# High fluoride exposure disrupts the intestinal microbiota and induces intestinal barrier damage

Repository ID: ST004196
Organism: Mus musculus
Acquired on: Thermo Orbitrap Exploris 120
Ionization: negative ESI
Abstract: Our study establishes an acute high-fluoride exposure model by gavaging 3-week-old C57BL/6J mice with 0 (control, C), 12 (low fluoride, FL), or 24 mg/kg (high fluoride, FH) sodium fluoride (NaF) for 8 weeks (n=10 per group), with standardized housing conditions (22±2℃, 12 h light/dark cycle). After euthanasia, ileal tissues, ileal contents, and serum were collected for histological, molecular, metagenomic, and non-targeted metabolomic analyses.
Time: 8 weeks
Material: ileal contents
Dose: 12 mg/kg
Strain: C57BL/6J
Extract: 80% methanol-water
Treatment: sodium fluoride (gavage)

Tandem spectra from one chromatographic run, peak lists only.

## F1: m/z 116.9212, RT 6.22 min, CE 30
99.926 100

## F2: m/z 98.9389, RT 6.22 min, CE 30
97.931 1, 98.939 100

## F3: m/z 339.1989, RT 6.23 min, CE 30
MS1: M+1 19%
80.999 1, 146.939 2, 339.199 100

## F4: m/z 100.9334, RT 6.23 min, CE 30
99.926 1, 100.933 100

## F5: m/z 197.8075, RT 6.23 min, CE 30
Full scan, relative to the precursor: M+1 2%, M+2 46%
160.842 25, 162.839 65, 197.807 100

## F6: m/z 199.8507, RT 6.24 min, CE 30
99.925 10, 115.851 1, 122.049 1, 132.868 1, 162.839 100, 164.836 96, 199.850 61

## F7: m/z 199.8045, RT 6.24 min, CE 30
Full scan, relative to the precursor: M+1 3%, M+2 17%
99.926 2, 162.839 46, 164.836 43, 199.804 100

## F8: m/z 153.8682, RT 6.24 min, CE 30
153.868 100

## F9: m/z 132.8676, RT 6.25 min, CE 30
100.933 23, 115.920 100, 116.921 1, 132.868 31

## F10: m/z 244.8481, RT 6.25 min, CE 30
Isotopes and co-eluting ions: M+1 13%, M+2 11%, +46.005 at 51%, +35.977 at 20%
67.769 5, 99.926 76, 100.480 6, 200.858 100, 200.880 9, 227.301 12

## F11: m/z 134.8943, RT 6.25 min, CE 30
134.868 2, 134.894 100, 134.921 1

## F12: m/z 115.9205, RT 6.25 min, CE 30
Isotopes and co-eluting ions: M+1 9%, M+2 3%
99.926 5, 115.920 100

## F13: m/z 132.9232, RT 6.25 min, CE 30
100.933 22, 115.920 100, 116.920 3, 132.923 42

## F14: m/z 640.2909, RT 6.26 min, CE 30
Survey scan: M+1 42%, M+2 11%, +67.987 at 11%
99.926 1, 116.928 100, 117.929 2, 493.136 2, 494.130 1

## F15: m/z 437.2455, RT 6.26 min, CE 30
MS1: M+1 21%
77.079 6, 78.959 9, 114.934 15, 116.928 10, 152.995 100, 358.992 7, 391.286 61, 393.260 13, 393.373 9

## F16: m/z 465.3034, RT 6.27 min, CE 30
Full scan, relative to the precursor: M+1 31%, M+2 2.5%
96.960 8, 465.303 100

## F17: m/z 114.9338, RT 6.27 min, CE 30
97.931 2, 99.926 4, 114.934 100

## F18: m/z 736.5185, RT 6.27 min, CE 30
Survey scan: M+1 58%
100.933 2, 116.928 1, 144.923 2, 279.232 1, 736.517 100

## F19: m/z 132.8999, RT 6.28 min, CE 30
100.933 23, 115.920 100, 116.920 3, 132.900 99

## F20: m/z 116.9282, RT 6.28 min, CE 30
99.926 1, 116.928 100

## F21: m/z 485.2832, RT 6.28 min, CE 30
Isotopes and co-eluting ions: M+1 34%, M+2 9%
53.921 4, 100.933 34, 116.928 39, 117.929 1, 485.281 100

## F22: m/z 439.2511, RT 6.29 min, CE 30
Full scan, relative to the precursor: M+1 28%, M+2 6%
59.992 1, 64.903 1, 80.872 1, 80.965 1, 84.939 4, 99.926 2, 100.933 6, 116.928 24, 152.995 2, 164.895 1, 313.234 1, 359.018 1, 377.250 4, 395.261 10, 421.241 2, 439.251 100

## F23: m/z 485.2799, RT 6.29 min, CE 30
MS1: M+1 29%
53.921 4, 99.926 1, 100.933 36, 101.933 1, 116.928 38, 117.929 1, 450.280 1, 485.281 100

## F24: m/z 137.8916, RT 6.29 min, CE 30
99.926 1, 137.891 100

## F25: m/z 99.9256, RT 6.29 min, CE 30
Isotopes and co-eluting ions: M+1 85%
83.931 4, 99.926 100

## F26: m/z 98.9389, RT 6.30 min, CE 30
97.931 1, 98.939 100

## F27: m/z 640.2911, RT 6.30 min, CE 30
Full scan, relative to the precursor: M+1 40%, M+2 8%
99.926 1, 116.928 100, 117.928 20, 494.132 2

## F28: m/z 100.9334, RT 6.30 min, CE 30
99.925 1, 100.933 100

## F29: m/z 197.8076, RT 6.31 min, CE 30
160.842 24, 162.839 63, 197.808 100

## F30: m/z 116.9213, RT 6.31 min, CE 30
99.926 100
